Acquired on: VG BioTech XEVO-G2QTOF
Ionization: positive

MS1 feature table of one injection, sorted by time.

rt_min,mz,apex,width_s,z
11.75,240.160,3.5e2,12,-
11.75,425.158,2.6e2,22,-
11.75,637.400,2.4e2,4,1
11.75,136.023,2.0e2,6,-
11.76,112.016,1.3e2,12,-
11.76,383.187,1.2e2,4,-
11.77,637.386,1.8e2,3,-
11.77,409.171,1.6e2,9,-
11.77,525.212,1.4e2,7,-
11.77,132.140,1.2e2,8,-
11.77,202.181,1.2e2,3,-
11.78,207.159,2.7e2,12,-
11.78,129.113,2.4e2,3,-
11.78,509.326,2.3e2,6,-
11.78,231.104,1.7e2,6,-
11.78,200.168,1.7e2,17,-
11.78,351.203,1.6e2,4,-
11.78,143.128,1.6e2,10,-
11.78,589.399,1.2e2,4,-
11.79,200.126,2.1e2,9,-
11.79,231.099,2.1e2,25,-
11.79,381.168,1.8e2,6,-
11.79,184.987,1.7e2,6,-
11.80,136.019,1.6e2,4,-
11.80,187.127,2.5e2,6,-
11.80,158.118,1.6e2,8,-
11.80,143.121,1.1e2,6,-
11.81,367.188,3.8e2,32,-
11.81,471.287,1.8e2,5,-
11.82,353.199,1.4e2,6,-
11.82,102.074,1.4e2,20,-
11.82,350.182,1.1e2,5,-
11.85,814.487,4.0e2,4,-
11.85,236.144,2.6e2,20,-
11.85,837.511,1.4e2,4,-
11.85,589.408,1.2e2,7,-
11.86,565.137,2.5e2,4,-
11.86,236.963,2.1e2,9,-
11.87,354.409,2.5e2,11,-
11.88,365.169,3.8e2,6,-
11.88,235.182,2.4e2,11,-
11.88,283.265,1.5e2,3,-
11.88,142.097,1.3e2,11,-
11.89,351.196,2.9e2,4,-
11.89,813.484,2.1e2,3,-
11.89,363.164,2.1e2,2,-
11.89,228.198,2.0e2,5,-
11.89,337.211,1.3e2,7,-
11.89,187.121,1.2e2,3,-
11.90,365.177,3.2e2,5,-
11.90,515.852,1.9e2,2,2
11.90,493.845,1.5e2,6,-
11.91,526.322,2.5e2,9,2
11.91,170.097,1.9e2,4,-
11.91,592.367,1.1e2,4,-
11.91,289.147,3.8e2,7,-
11.91,111.020,2.8e2,12,-
11.91,969.638,1.8e2,9,1
11.91,184.136,1.8e2,3,-
11.91,179.062,1.8e2,3,-
11.91,482.288,1.4e2,10,-
11.91,814.494,1.4e2,4,-
11.93,525.223,2.6e2,3,-
11.93,548.329,2.4e2,6,-
11.93,409.168,1.1e2,5,-
11.93,504.312,3.1e2,9,-
11.93,225.170,1.8e2,11,-
11.93,132.136,1.1e2,3,-
11.94,234.964,2.6e2,10,-
11.94,971.670,2.2e2,4,-
11.94,505.309,2.1e2,5,-
11.94,429.237,1.7e2,6,-
11.94,112.018,1.4e2,6,-
11.95,837.563,3.7e2,5,-
11.95,793.553,3.5e2,10,1
11.95,526.812,2.2e2,6,-
11.95,926.631,1.7e2,7,-
11.95,368.161,1.6e2,10,-
11.95,413.174,1.6e2,4,-
11.95,251.187,1.5e2,5,-
11.95,158.116,1.4e2,5,-
11.95,273.165,1.4e2,3,-
11.95,383.182,1.4e2,5,-
11.95,839.575,1.3e2,8,-
11.95,279.091,1.2e2,8,-
11.95,207.156,1.1e2,5,-
11.96,515.861,2.1e2,3,-
11.96,236.958,2.0e2,7,-
11.96,189.962,1.6e2,5,-
11.99,749.540,1.8e2,4,-
11.99,363.150,1.6e2,10,-
11.99,240.164,1.5e2,7,-
11.99,198.149,1.2e2,4,-
11.99,369.192,1.1e2,4,-
12.00,170.094,2.1e2,6,-
12.00,191.961,2.1e2,9,-
12.01,728.588,2.6e2,4,-
12.01,596.512,2.3e2,3,-
12.01,363.161,2.0e2,8,-
12.01,684.574,1.2e2,6,-
12.01,618.429,1.5e2,5,-
12.01,570.854,1.2e2,6,2
12.02,617.440,4.1e2,8,-
12.02,381.166,2.3e2,6,-
12.02,200.164,1.8e2,16,-
12.02,548.323,1.4e2,2,-
12.02,882.608,1.2e2,6,-
12.03,202.178,3.2e2,11,-
12.03,335.190,2.5e2,3,-
12.03,485.360,2.4e2,8,-
12.03,750.517,2.3e2,6,1
12.03,925.608,2.3e2,2,-
12.03,399.191,2.1e2,3,-
12.03,969.660,1.4e2,10,-
12.03,592.362,1.3e2,5,-
12.03,102.091,1.3e2,5,-
12.03,552.484,1.2e2,6,-
12.04,661.466,4.1e2,8,-
12.04,573.423,2.0e2,8,-
12.04,367.177,1.5e2,2,-
12.05,529.375,2.1e2,3,-
12.05,187.127,1.8e2,15,-
12.05,207.162,1.5e2,2,-
12.05,565.149,2.5e2,17,-
12.06,104.108,3.0e2,10,-
12.06,573.414,2.2e2,8,-
12.06,425.150,1.6e2,6,-
12.06,88.075,1.5e2,5,-
12.06,662.469,1.5e2,4,-
12.06,275.129,1.5e2,3,-
12.06,552.473,1.5e2,2,-
12.07,441.336,2.9e2,6,1
12.07,881.585,2.2e2,5,-
12.08,254.153,3.8e2,6,-
12.08,122.924,1.5e2,12,-
12.08,337.192,1.1e2,5,-
12.09,233.072,1.2e2,6,-
12.09,391.277,1.1e2,6,-
12.09,467.329,2.1e2,5,-
12.09,354.400,2.0e2,4,-
12.09,200.124,1.8e2,6,-
12.09,236.957,1.4e2,5,-
12.13,111.019,3.3e2,4,-
12.14,273.169,1.8e2,9,-
12.14,235.179,1.5e2,5,-
12.14,187.122,1.4e2,7,-
12.14,234.969,1.6e2,5,-
12.14,129.067,1.5e2,4,-
12.14,234.957,1.3e2,3,-
12.15,240.161,3.3e2,7,-
12.15,289.147,2.5e2,7,-
12.15,428.994,1.3e2,4,-
12.16,289.140,3.7e2,21,-
12.16,337.216,1.9e2,11,-
12.16,246.119,1.8e2,3,-
12.16,472.437,1.6e2,7,-
12.16,383.186,1.4e2,12,-
12.16,179.062,1.2e2,6,-
12.17,353.199,2.1e2,3,-
12.17,184.987,1.8e2,7,-
12.17,379.148,1.5e2,16,-
12.17,422.308,1.4e2,7,-
12.18,525.223,2.3e2,2,-
12.18,353.210,1.9e2,14,-
12.18,170.094,1.8e2,3,-
12.18,472.430,1.1e2,9,-
12.19,236.962,3.5e2,4,-
12.19,207.159,2.0e2,14,-
12.19,368.202,1.1e2,4,-
12.20,143.126,3.0e2,15,-
12.20,132.136,1.2e2,4,-
12.21,338.340,2.6e2,4,-
12.21,102.091,1.6e2,7,-
12.21,198.148,1.4e2,11,-
12.21,399.195,1.2e2,7,-
12.21,111.091,1.4e2,2,-
12.22,189.958,1.8e2,7,-
12.22,102.072,1.3e2,5,-
12.23,351.187,2.7e2,8,-
12.23,136.019,1.8e2,15,-
12.24,200.161,1.8e2,6,-
12.24,413.179,1.8e2,6,-
12.24,353.219,1.3e2,5,-
12.27,234.964,3.0e2,6,-
12.27,233.080,2.2e2,9,-
12.27,565.157,2.0e2,4,-
12.27,129.066,1.4e2,5,-
12.27,235.132,1.2e2,4,-
12.27,353.199,1.8e2,3,-
12.27,354.412,1.7e2,5,-
12.27,279.092,1.3e2,11,-
12.27,351.202,1.2e2,5,-
12.29,233.075,2.2e2,6,-
12.29,182.187,1.7e2,4,-
12.30,170.093,1.9e2,5,-
12.30,347.189,1.7e2,4,-
12.30,86.079,1.2e2,3,-
12.31,240.157,2.2e2,2,-
12.31,100.075,1.8e2,4,-
12.31,184.983,1.7e2,13,-
